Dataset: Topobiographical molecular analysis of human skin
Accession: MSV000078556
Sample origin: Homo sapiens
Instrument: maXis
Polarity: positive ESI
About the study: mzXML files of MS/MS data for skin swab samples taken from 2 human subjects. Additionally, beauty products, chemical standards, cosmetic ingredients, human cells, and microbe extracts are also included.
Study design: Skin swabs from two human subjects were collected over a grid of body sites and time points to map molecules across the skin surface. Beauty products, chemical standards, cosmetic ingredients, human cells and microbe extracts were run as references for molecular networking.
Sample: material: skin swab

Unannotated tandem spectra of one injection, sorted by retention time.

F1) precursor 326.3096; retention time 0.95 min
95.0841:11 135.1147:7 142.0278:8 176.0220:7 187.1718:6 242.1544:7 265.0132:7 267.2668:7 281.2808:7 285.1655:7 285.2790:100 286.2812:31 303.2884:20 309.0609:8

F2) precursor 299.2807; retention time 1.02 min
113.1298:11 125.1307:7 133.0886:8 153.1251:9 155.1777:8 205.1785:14 221.2227:7 230.9902:7 239.2392:22 256.8852:7 257.2467:100 258.2517:11 273.0357:8 275.2565:26

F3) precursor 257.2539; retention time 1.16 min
103.0756:100 109.0996:30 113.0938:31 115.0768:25 117.0908:35 123.1150:58 130.1258:27 131.1093:35 145.1225:34 163.1445:29 167.1437:32 177.1474:24 213.9215:44 219.2095:48

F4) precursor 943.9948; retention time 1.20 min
566.7764:8 892.9828:9 943.9899:100

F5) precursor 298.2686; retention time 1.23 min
97.0600:5 103.0764:8 117.0886:7 123.1185:5 129.0891:5 167.1419:5 201.1853:9 221.2224:5 239.2355:19 240.2379:6 257.2473:100 258.2531:23 275.2592:32 276.2607:7

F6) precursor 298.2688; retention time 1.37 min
115.0784:7 117.0922:7 191.1641:11 193.1816:7 195.1736:7 198.0394:8 221.2267:7 235.1852:8 237.2222:7 239.2352:17 257.2462:100 258.2524:18 275.2572:30 276.2593:27

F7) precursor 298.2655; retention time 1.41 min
103.0777:8 115.0495:8 117.0973:8 123.1186:9 125.0957:10 131.1051:15 137.1281:8 191.1118:10 239.2352:26 257.2488:100 258.2513:27 275.2575:51 276.2581:16 288.0364:9

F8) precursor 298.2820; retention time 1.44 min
89.0620:6 103.0736:9 109.1004:10 123.1171:6 137.1338:6 177.0882:6 187.1661:8 221.2274:8 239.2371:14 240.2438:8 257.2475:100 258.2531:16 275.2589:34 276.2653:7

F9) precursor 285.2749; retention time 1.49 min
95.0853:15 103.0757:34 115.0751:13 123.1188:13 131.1046:9 135.1183:14 143.1063:14 173.1439:9 187.1720:11 201.1840:15 215.1991:14 247.2455:11 261.2479:16 285.2785:100

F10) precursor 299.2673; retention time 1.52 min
95.0846:10 109.1017:11 110.1051:5 125.0484:5 131.1097:5 138.1007:7 167.1410:11 169.1968:5 220.9487:6 234.2135:6 239.2351:36 257.2467:100 258.2496:21 275.2589:36

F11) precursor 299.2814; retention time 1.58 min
97.1012:7 133.0840:7 134.0421:7 137.1257:13 164.1506:8 167.1548:7 173.1532:11 219.1987:7 239.2357:20 240.2398:13 257.2474:100 258.2495:15 275.2576:44 276.2603:9

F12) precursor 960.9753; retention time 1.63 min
665.8317:44 709.0887:44 736.4979:44 739.7496:44 921.9850:50 944.8544:33 957.9827:100 958.1032:41

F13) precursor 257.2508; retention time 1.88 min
95.0821:12 97.1031:11 103.0760:13 111.1165:8 117.0914:14 125.0966:18 131.1068:12 157.1245:14 159.1388:26 167.1393:8 213.9213:9 219.2077:14 233.2137:14 257.2483:100

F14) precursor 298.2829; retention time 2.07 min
95.0868:7 101.0610:6 133.0840:11 153.1327:7 172.1892:7 201.1910:6 215.2001:8 237.0548:8 239.2358:15 240.2410:8 257.2464:100 258.2491:35 259.2538:10 275.2582:46

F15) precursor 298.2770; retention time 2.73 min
109.0644:9 109.0991:15 131.1074:9 134.1066:9 171.1329:10 181.0533:12 201.0951:9 225.1115:9 227.0306:9 250.0544:11 257.2475:100 258.2485:14 275.2570:21 276.2574:11

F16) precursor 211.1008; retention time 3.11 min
105.0335:60 121.0347:9 125.0617:14 133.1069:14 135.1239:8 143.9940:11 149.0602:100 150.0625:26 152.0362:9 178.0535:8 180.1049:7 185.9848:8 195.1240:8 207.1367:9

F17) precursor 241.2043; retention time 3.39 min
95.0838:6 109.1013:7 113.0599:12 123.1185:7 137.1303:7 151.1448:8 179.1055:8 179.9900:7 195.0955:7 222.1529:7 223.1349:13 234.1402:9 239.2370:9 241.2035:100

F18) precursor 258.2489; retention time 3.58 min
111.0813:15 125.1327:15 131.1072:19 153.1286:15 163.0717:16 167.1442:18 185.0476:18 210.1951:16 212.1511:16 221.1494:18 238.1485:18 247.0638:15 256.2594:25 258.2520:100

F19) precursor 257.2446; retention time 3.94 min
93.0706:6 105.0332:40 106.0396:6 123.1170:6 147.1145:6 159.1396:6 163.0752:100 164.0789:12 185.1125:6 194.0056:5 213.9271:6 214.1773:5 215.1940:6 257.2481:23

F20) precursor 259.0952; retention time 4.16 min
101.0629:23 103.0745:32 111.1149:21 117.0923:41 135.1191:24 143.1077:21 159.1405:21 197.0080:21 198.0895:25 212.1512:21 237.2168:22 241.2978:23 257.2470:100 259.0949:78

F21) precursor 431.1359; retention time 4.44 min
189.1212:5 233.1169:20 287.0572:9 315.0480:5 340.0573:9 341.0683:8 343.0415:7 344.0564:11 357.0599:7 371.0351:6 385.0488:6 401.0815:14 416.1085:8 431.1335:100

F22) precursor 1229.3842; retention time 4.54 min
365.2831:5 366.2818:3 395.0741:4 410.0988:12 423.1028:5 425.1203:100 426.1224:24 427.1242:11 443.1265:4 827.2526:41 828.2581:22 829.2624:8 830.2722:3

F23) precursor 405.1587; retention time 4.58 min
183.0291:15 211.0255:12 241.0702:16 259.0610:9 272.0277:6 273.0814:6 313.0556:7 329.0679:9 373.0928:7 374.1010:7 402.2876:6 403.1395:100 403.2412:10 405.1582:13

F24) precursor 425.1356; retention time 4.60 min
156.9933:30 167.0697:32 266.1896:29 312.9592:30 321.2010:32 331.2108:20 395.0737:36 396.0772:29 408.1990:29 410.0980:100 411.1053:20 419.2918:29 423.2067:27 423.2747:44

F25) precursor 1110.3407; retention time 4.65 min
213.1280:7 335.0521:20 350.0762:13 365.0988:100 366.1054:28 367.1061:9 395.0717:15 410.0989:30 425.1187:44 426.1262:14 707.2055:19 767.2317:21 768.2445:22 769.2462:8

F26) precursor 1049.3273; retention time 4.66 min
175.1048:7 335.0518:11 336.0567:5 345.1081:5 350.0752:10 365.0984:100 365.1701:5 366.1058:23 489.4068:5 564.1513:7 707.2130:34 708.2115:21 709.2217:17 1035.5178:5

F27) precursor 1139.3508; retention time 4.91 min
365.0631:25 366.0677:7 373.1308:4 380.0871:15 381.0861:9 395.1098:100 395.4219:5 396.1129:34 413.1239:4 766.1746:3 767.2296:53 768.2348:24 769.2361:7 1005.2812:4

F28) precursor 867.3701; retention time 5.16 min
145.0311:4 149.0597:4 271.1496:5 371.3142:7 437.1926:13 451.2610:5 452.0327:5 453.1677:100 453.2325:8 454.1711:28 455.1643:14 456.1766:9 781.4507:5 865.3518:6

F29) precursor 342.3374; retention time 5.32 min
95.0858:5 97.1030:6 135.0844:5 189.1103:10 199.0279:6 240.2395:5 287.7020:5 300.1944:6 307.1883:8 325.1981:8 329.0483:5 340.6896:3 342.3365:100

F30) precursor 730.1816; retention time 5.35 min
105.0351:11 149.0609:42 160.9928:11 175.1258:8 179.0025:18 197.0106:23 215.0244:9 330.0616:8 413.2717:9 416.0628:34 417.0650:11 434.0755:100 435.0801:32 448.0947:9

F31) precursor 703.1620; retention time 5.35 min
105.0336:11 179.0027:17 197.0120:22 215.0215:34 249.0477:12 267.0593:12 285.0621:17 371.0729:16 390.0456:11 391.0450:11 407.0539:100 408.0655:43 409.0547:30 703.1583:14

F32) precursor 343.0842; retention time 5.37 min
105.0339:68 132.9737:12 149.0608:75 155.9884:8 212.9886:9 239.0004:12 265.0116:13 267.0159:8 283.0234:28 285.0280:12 298.3129:10 299.3061:8 341.0849:9 343.0834:100

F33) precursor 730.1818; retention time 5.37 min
105.0320:15 149.0620:10 177.1100:10 185.0935:8 197.0067:10 215.0235:20 216.0334:11 416.0652:39 417.0687:10 417.2571:13 434.0759:100 435.0761:17 436.0820:14 570.9816:9

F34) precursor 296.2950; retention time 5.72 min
104.0790:6 109.1036:7 133.1020:7 139.1115:6 163.1507:8 170.1520:7 239.2375:12 248.0145:7 257.2468:40 258.2507:7 275.2549:15 277.1571:6 279.2363:7 296.2960:100

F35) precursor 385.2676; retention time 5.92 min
111.1169:8 138.0880:43 149.9518:7 196.0938:30 197.0981:7 228.0499:7 253.1350:9 273.0483:8 273.2290:8 321.1437:7 322.3128:10 323.3172:7 325.1502:7 385.2687:100

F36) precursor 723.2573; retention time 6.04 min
105.0386:6 156.9955:6 260.0681:5 311.2272:5 321.0829:5 365.1328:18 379.1523:6 381.1092:100 382.1126:32 383.1133:21 475.6928:5 549.7510:6 620.3737:5 721.4706:6

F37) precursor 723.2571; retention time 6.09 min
163.0742:3 199.1231:4 221.9571:3 309.2767:3 362.1293:4 365.1360:8 381.1093:100 382.1134:36 383.1106:11 383.3892:3 384.1094:4 489.7893:3 548.2559:3 721.4553:4

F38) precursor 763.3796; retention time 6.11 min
146.9838:5 163.0719:3 215.0217:3 221.0562:4 321.1459:4 365.1351:23 421.2345:100 422.2359:25 423.0953:3 423.2318:10 436.1100:4 437.0832:8

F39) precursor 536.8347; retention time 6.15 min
111.0445:6 227.1673:8 227.2010:100 228.2054:14 229.2116:5 525.8424:8 526.3365:8 527.3444:7 528.3185:13 528.8206:6 529.3316:6 534.3585:26 534.8591:46 536.8348:47

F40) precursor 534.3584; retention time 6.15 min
129.0549:7 227.2007:100 228.2040:10 304.1375:7 365.2315:7 510.1492:8 513.3561:7 520.0153:7 520.5209:7 525.8433:18 526.3491:9 526.8342:11 531.3652:10 534.3587:48

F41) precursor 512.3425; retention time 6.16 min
109.0663:8 155.0709:7 227.2010:100 228.2067:34 329.2148:8 415.2180:8 503.8303:41 503.8851:10 504.3267:34 504.7906:8 504.8376:17 506.3033:15 510.3395:8 512.3427:62

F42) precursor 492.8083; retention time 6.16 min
133.0932:6 227.2013:100 228.2034:35 427.1444:7 477.3553:8 481.8104:9 482.3164:21 482.8167:8 484.2946:40 484.7969:26 484.9100:7 490.3309:21 490.8312:14 492.8051:21

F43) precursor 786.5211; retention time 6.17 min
133.0874:7 227.2007:100 228.2039:18 243.1292:5 319.6809:5 333.2738:5 399.1807:11 415.1409:5 591.3046:7 703.4125:6 769.4910:20 770.4978:5 771.4976:8 786.5203:81

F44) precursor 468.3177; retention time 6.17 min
227.2001:100 244.1595:8 254.1482:10 274.1387:8 315.6836:8 365.1966:8 371.1920:13 457.3017:9 459.8049:29 460.3100:21 462.2863:30 462.7794:31 463.2802:21 468.3163:17

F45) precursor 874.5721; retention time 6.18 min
133.0889:17 149.1324:8 155.0702:11 198.9689:8 227.2008:98 228.2025:24 233.1219:8 393.2150:11 438.2404:8 557.4044:8 733.3381:8 857.5461:11 872.4868:9 874.5707:100

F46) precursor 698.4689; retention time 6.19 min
133.0843:6 203.1411:6 227.2003:100 228.2070:25 243.1277:5 335.1276:8 369.2964:6 389.2745:6 399.1811:16 558.2872:6 681.4423:25 682.3434:7 682.4501:17 698.4683:67

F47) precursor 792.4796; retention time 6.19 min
218.1907:10 227.1261:16 283.2742:9 289.9488:9 308.8399:9 331.2155:9 413.1989:9 441.2172:10 481.2599:10 579.4261:10 589.7518:9 705.6238:11 789.5319:9 792.4814:100

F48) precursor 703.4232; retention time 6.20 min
133.0863:8 168.1198:10 190.9932:8 255.2339:12 263.2200:7 279.1832:7 287.1683:9 301.1043:8 365.1412:8 379.9983:8 399.1828:8 692.4195:8 701.3367:8 703.4221:100

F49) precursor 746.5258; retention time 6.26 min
203.1327:6 225.1827:13 227.2001:74 228.2053:16 231.1348:7 237.1339:6 255.2351:10 306.2041:6 359.2816:13 407.3797:6 682.9201:7 729.5007:16 730.4808:9 746.5253:100

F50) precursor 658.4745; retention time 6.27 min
185.0826:5 227.2006:92 228.2065:20 229.2072:8 255.2341:7 309.6685:5 315.2458:7 385.0806:6 391.4310:6 641.4479:30 642.4520:18 655.4021:8 656.4848:5 658.4736:100

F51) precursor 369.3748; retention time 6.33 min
109.1010:4 129.9963:4 133.9913:4 146.9625:4 224.1189:4 224.1963:4 243.2069:4 256.2351:4 291.1995:4 324.3257:100 325.3306:27 327.1979:4 345.2116:11 367.1959:5

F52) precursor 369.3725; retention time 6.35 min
106.0866:7 121.0629:5 147.1012:6 190.1698:6 224.1099:5 235.0596:5 286.2772:6 313.2159:6 324.2495:6 324.3265:100 325.3274:19 326.1620:5 338.0860:6 345.2098:7

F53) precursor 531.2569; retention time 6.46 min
133.0883:17 146.0960:10 177.1136:17 199.1343:11 210.1252:11 245.1703:10 273.1895:10 314.2511:11 411.3055:11 486.3676:11 498.4027:11 523.3557:18 529.3587:27 531.2567:100

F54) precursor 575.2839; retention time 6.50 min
142.9388:3 149.0603:3 163.0754:4 280.1073:2 363.2475:3 383.2694:3 411.2448:3 455.3339:6 456.3424:4 471.3246:2 494.3047:2 495.3319:3 573.4009:3 575.2848:100

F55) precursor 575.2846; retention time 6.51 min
142.9372:4 149.0585:2 163.0788:3 221.1134:3 239.0863:2 275.1950:2 298.1183:2 299.1208:2 384.2519:2 407.2822:2 455.3329:5 456.3393:2 495.3174:3 575.2831:100

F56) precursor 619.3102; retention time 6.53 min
142.9386:10 195.0571:4 199.1229:3 223.1463:3 239.0851:8 241.0924:3 319.2255:3 427.2939:3 499.3589:16 515.3568:3 539.4413:3 616.4725:4 616.5067:3 619.3099:100

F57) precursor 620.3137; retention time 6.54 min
142.9387:19 195.0591:9 215.0914:7 239.0853:18 309.1245:8 319.2221:10 412.3178:8 426.7455:9 496.3314:8 499.3589:49 500.3662:17 515.3508:12 516.3576:10 620.3111:100

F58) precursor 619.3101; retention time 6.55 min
142.9398:3 177.1124:2 239.0834:6 243.1158:4 265.0976:3 319.2199:2 437.2460:2 499.3596:9 500.3708:8 515.3437:3 539.4205:3 540.4090:4 616.4893:4 619.3102:100

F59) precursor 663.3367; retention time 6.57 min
195.0574:3 239.0861:3 239.2049:2 265.1057:4 309.1297:2 499.3520:3 543.1329:2 543.3885:20 544.3951:7 545.3932:3 561.3924:4 661.4064:3 661.4765:2 663.3361:100

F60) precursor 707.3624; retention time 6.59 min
142.9356:5 239.0845:5 309.1313:7 353.1566:5 543.3885:4 587.4136:30 588.4159:12 589.4233:5 605.4252:5 606.4318:5 607.4219:5 703.5320:9 704.5510:5 707.3633:100
